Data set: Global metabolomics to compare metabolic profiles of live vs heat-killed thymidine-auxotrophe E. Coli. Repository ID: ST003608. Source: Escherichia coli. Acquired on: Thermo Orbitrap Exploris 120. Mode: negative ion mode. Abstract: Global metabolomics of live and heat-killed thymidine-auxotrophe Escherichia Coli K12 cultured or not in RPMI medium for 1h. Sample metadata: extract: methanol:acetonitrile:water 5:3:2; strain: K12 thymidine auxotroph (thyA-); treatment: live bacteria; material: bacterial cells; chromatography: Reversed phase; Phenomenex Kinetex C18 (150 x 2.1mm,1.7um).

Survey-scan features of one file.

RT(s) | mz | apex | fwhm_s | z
119 | 329.233 | 4.1e5 | 2 | -
119 | 497.129 | 2.8e5 | 12 | -
119 | 431.177 | 1.5e5 | 9 | -
119 | 121.944 | 1.2e5 | 3 | -
119 | 358.127 | 1.0e5 | 5 | -
119 | 172.958 | 7.5e4 | 3 | -
120 | 393.172 | 2.2e5 | 3 | -
120 | 349.202 | 1.3e5 | 2 | -
120 | 435.279 | 1.2e5 | 2 | -
120 | 425.110 | 4.4e5 | 2 | 1
120 | 483.273 | 4.4e5 | 2 | 1
120 | 389.292 | 3.2e5 | 4 | -
120 | 465.102 | 2.2e5 | 2 | -
120 | 215.051 | 2.2e5 | 2 | -
120 | 410.162 | 2.2e5 | 3 | -
120 | 289.054 | 2.2e5 | 2 | -
120 | 651.376 | 1.9e5 | 1 | -
120 | 234.820 | 1.5e5 | 4 | -
120 | 659.342 | 1.3e5 | 1 | -
120 | 217.854 | 1.3e5 | 13 | -
120 | 430.215 | 1.1e5 | 10 | -
120 | 335.190 | 9.7e4 | 2 | -
120 | 106.041 | 7.3e5 | 2 | -
120 | 216.854 | 5.3e5 | 8 | -
120 | 305.067 | 4.7e5 | 2 | -
120 | 733.457 | 4.3e5 | 3 | 1
120 | 83.025 | 3.8e5 | 1 | -
120 | 385.140 | 3.0e5 | 2 | -
120 | 509.289 | 2.3e5 | 2 | -
120 | 709.366 | 2.0e5 | 2 | -
120 | 673.358 | 1.7e5 | 1 | -
120 | 357.210 | 1.0e5 | 4 | -
120 | 637.360 | 9.6e4 | 1 | -
120 | 96.020 | 6.8e4 | 2 | -
121 | 271.191 | 3.7e5 | 2 | -
121 | 366.218 | 3.2e5 | 1 | -
121 | 425.071 | 1.4e5 | 9 | -
121 | 136.863 | 1.2e5 | 9 | -
121 | 441.102 | 1.2e5 | 2 | -
121 | 521.119 | 8.8e4 | 4 | -
121 | 389.340 | 8.5e4 | 2 | -
121 | 347.226 | 7.4e4 | 2 | -
121 | 441.253 | 4.7e5 | 1 | -
121 | 323.190 | 4.2e5 | 1 | -
121 | 412.171 | 3.7e5 | 4 | -
121 | 425.213 | 2.1e5 | 2 | -
121 | 473.403 | 2.0e5 | 2 | -
121 | 299.187 | 1.7e5 | 3 | -
121 | 503.108 | 1.3e5 | 10 | -
121 | 516.956 | 1.3e5 | 7 | -
121 | 445.222 | 1.1e5 | 6 | -
121 | 314.242 | 7.3e4 | 2 | -
121 | 237.150 | 2.6e5 | 2 | -
121 | 384.147 | 1.5e5 | 3 | -
121 | 271.228 | 1.0e5 | 4 | -
121 | 485.280 | 2.9e5 | 1 | -
121 | 97.328 | 2.1e5 | 4 | -
121 | 499.126 | 1.8e5 | 11 | -
121 | 371.226 | 1.7e5 | 15 | -
121 | 529.305 | 1.6e5 | 2 | -
121 | 545.210 | 1.0e5 | 2 | -
121 | 202.082 | 7.6e4 | 9 | -
122 | 305.176 | 3.8e5 | 3 | -
122 | 358.122 | 2.4e5 | 4 | -
122 | 332.174 | 2.4e5 | 3 | -
122 | 93.824 | 2.0e5 | 3 | -
122 | 357.228 | 1.4e5 | 2 | -
122 | 409.218 | 1.3e5 | 3 | -
122 | 125.899 | 1.2e5 | 14 | -
122 | 525.310 | 9.6e4 | 2 | -
122 | 157.087 | 8.1e4 | 2 | -
122 | 240.059 | 5.0e5 | 1 | -
122 | 349.091 | 3.4e5 | 10 | -
122 | 501.111 | 3.1e5 | 11 | -
122 | 747.473 | 2.7e5 | 3 | 1
122 | 439.125 | 2.1e5 | 2 | -
122 | 229.145 | 2.0e5 | 2 | -
122 | 224.028 | 1.5e5 | 2 | -
122 | 407.187 | 1.4e5 | 2 | -
122 | 606.482 | 1.2e5 | 3 | -
122 | 164.839 | 1.2e5 | 6 | -
122 | 491.359 | 1.1e5 | 4 | -
122 | 612.404 | 8.2e4 | 2 | -
122 | 420.152 | 7.6e5 | 4 | -
122 | 397.159 | 5.7e5 | 3 | 1
122 | 445.186 | 2.6e5 | 2 | -
122 | 723.382 | 2.3e5 | 2 | -
122 | 445.138 | 1.8e5 | 6 | -
122 | 431.171 | 1.8e5 | 1 | -
122 | 403.195 | 1.7e5 | 2 | -
122 | 285.065 | 1.3e5 | 12 | -
122 | 308.198 | 1.3e5 | 6 | -
122 | 506.137 | 1.2e5 | 2 | -
122 | 373.135 | 1.2e5 | 4 | -
122 | 146.035 | 1.1e5 | 3 | -
122 | 353.182 | 1.0e5 | 4 | -
122 | 269.176 | 7.4e4 | 4 | -
122 | 83.025 | 4.3e5 | 2 | -
122 | 283.192 | 1.7e5 | 6 | -
122 | 199.170 | 1.3e5 | 10 | -
122 | 424.178 | 1.3e5 | 2 | -
122 | 99.926 | 9.3e4 | 3 | -
122 | 205.109 | 7.2e4 | 4 | -
123 | 443.223 | 2.6e5 | 10 | -
123 | 311.117 | 5.3e5 | 13 | -
123 | 134.897 | 2.4e5 | 3 | -
123 | 375.271 | 1.7e5 | 4 | -
123 | 191.108 | 1.4e5 | 4 | -
123 | 147.019 | 1.2e5 | 4 | -
123 | 503.163 | 1.2e5 | 2 | -
123 | 312.117 | 1.2e5 | 2 | -
123 | 373.164 | 9.4e4 | 2 | -
123 | 376.261 | 7.8e4 | 1 | -
123 | 407.061 | 1.9e5 | 9 | -
123 | 150.887 | 1.8e5 | 7 | -
123 | 161.914 | 1.8e5 | 11 | -
123 | 417.090 | 1.7e5 | 5 | -
123 | 375.319 | 1.4e5 | 7 | -
123 | 164.929 | 1.2e5 | 8 | -
123 | 411.242 | 9.9e4 | 1 | -
123 | 515.282 | 8.6e4 | 1 | -
123 | 369.241 | 6.1e4 | 2 | -
124 | 381.232 | 5.7e5 | 2 | -
124 | 93.824 | 2.3e5 | 3 | -
124 | 353.216 | 1.7e5 | 5 | -
124 | 387.257 | 1.4e5 | 6 | -
124 | 485.271 | 1.1e5 | 2 | -
124 | 457.221 | 9.3e4 | 5 | -
124 | 147.947 | 8.0e4 | 2 | -
124 | 195.139 | 2.4e5 | 2 | -
124 | 321.211 | 1.5e5 | 2 | -
124 | 513.355 | 1.2e5 | 2 | -
124 | 169.066 | 1.2e5 | 1 | -
124 | 507.191 | 2.3e5 | 11 | -
124 | 223.134 | 2.1e5 | 2 | -
124 | 210.842 | 1.3e5 | 4 | -
124 | 579.178 | 1.3e5 | 2 | -
124 | 121.944 | 1.1e5 | 4 | -
124 | 371.138 | 7.5e5 | 14 | -
124 | 227.165 | 7.1e5 | 2 | 1
124 | 425.258 | 3.7e5 | 2 | -
124 | 268.801 | 1.5e5 | 5 | -
124 | 202.076 | 9.8e4 | 2 | -
125 | 446.170 | 7.6e5 | 12 | -
125 | 285.207 | 7.4e5 | 2 | -
125 | 347.094 | 7.4e5 | 11 | -
125 | 174.887 | 4.0e5 | 13 | -
125 | 132.868 | 3.9e5 | 17 | -
125 | 97.328 | 3.4e5 | 3 | -
125 | 351.221 | 3.1e5 | 1 | -
125 | 119.947 | 2.6e5 | 8 | -
125 | 169.123 | 2.5e5 | 4 | -
125 | 444.142 | 2.3e5 | 14 | -
125 | 345.283 | 2.2e5 | 1 | -
125 | 371.244 | 2.2e5 | 3 | -
125 | 447.244 | 2.0e5 | 3 | -
125 | 299.081 | 1.7e5 | 9 | -
125 | 379.296 | 1.5e5 | 4 | -
125 | 448.167 | 1.4e5 | 5 | -
125 | 115.076 | 8.3e4 | 4 | -
125 | 375.278 | 5.8e5 | 8 | -
125 | 299.223 | 2.4e5 | 2 | -
125 | 256.846 | 2.3e5 | 3 | -
125 | 341.091 | 2.2e5 | 12 | -
125 | 393.223 | 1.9e5 | 11 | -
125 | 112.015 | 1.4e5 | 10 | -
125 | 297.207 | 1.4e5 | 2 | -
125 | 728.524 | 1.2e5 | 2 | -
125 | 448.239 | 1.1e5 | 2 | -
125 | 665.317 | 1.0e5 | 3 | -
125 | 327.218 | 1.0e5 | 2 | -
125 | 207.139 | 2.3e5 | 2 | -
125 | 456.271 | 2.0e5 | 4 | -
125 | 373.242 | 1.5e5 | 2 | -
125 | 243.160 | 1.0e5 | 2 | -
125 | 548.238 | 9.8e4 | 3 | -
125 | 227.202 | 3.1e5 | 8 | -
125 | 93.824 | 3.0e5 | 2 | -
125 | 443.225 | 3.0e5 | 3 | -
125 | 489.147 | 2.9e5 | 15 | -
125 | 666.059 | 2.4e5 | 2 | -
125 | 160.936 | 2.2e5 | 4 | -
125 | 444.198 | 2.0e5 | 2 | -
125 | 355.107 | 1.7e5 | 7 | -
125 | 87.801 | 1.0e5 | 4 | -
125 | 286.211 | 9.9e4 | 4 | -
126 | 412.171 | 7.6e5 | 6 | -
126 | 241.181 | 4.7e5 | 2 | -
126 | 97.328 | 4.5e5 | 2 | -
126 | 489.278 | 3.7e5 | 2 | -
126 | 343.231 | 2.3e5 | 3 | -
126 | 431.177 | 2.0e5 | 2 | -
126 | 385.171 | 1.7e5 | 3 | -
126 | 239.094 | 1.7e5 | 5 | -
126 | 519.240 | 1.6e5 | 1 | -
126 | 703.590 | 1.4e5 | 3 | -
126 | 312.119 | 1.4e5 | 2 | -
126 | 491.191 | 1.1e5 | 3 | -
126 | 348.203 | 9.5e4 | 3 | -
126 | 473.218 | 6.7e5 | 2 | -
